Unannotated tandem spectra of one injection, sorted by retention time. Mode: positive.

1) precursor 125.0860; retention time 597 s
strong (>30%): 84.081 115.965 116.968

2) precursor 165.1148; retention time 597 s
strong (>30%): 106.064 149.081 151.979 162.018

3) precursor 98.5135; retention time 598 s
strong (>30%): 83.997 87.006 96.003
medium (5-30%): 78.998 82.940 82.995 88.004 90.005 90.948

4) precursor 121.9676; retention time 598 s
strong (>30%): 113.964
medium (5-30%): 90.947 98.948 102.036 112.965 121.967
weak (<5%): 80.940 97.941 97.960 99.944 109.952 117.953

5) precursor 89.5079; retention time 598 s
strong (>30%): 78.000 87.005
medium (5-30%): 82.997 88.007
weak (<5%): 79.000 84.000 86.008

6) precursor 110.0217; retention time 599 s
strong (>30%): 110.020
medium (5-30%): 87.005 98.015 99.014
weak (<5%): 77.999 82.998 86.006 88.004 89.009 90.008 96.012 97.011 98.964 99.953

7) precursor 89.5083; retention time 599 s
strong (>30%): 78.000 87.005
medium (5-30%): 79.000 81.938 82.997
weak (<5%): 83.997 88.005

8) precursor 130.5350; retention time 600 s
strong (>30%): 111.028 113.964 119.976
medium (5-30%): 88.010 88.981 89.903 90.903 110.020 111.150 111.970 115.969 118.967 120.869 121.973

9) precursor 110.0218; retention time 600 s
strong (>30%): 110.021
medium (5-30%): 87.005 99.014
weak (<5%): 77.999 78.998 82.997 89.009 90.008 96.010 97.011 98.015 98.963 99.948 108.017

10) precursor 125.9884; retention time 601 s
strong (>30%): 84.961 116.973 125.989
medium (5-30%): 100.953 102.970 114.966 115.941 115.966 117.975

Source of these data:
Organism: Homo sapiens
Mass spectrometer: maXis
Preparation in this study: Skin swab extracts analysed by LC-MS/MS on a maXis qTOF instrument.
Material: skin swab extract
Title: skin swabs
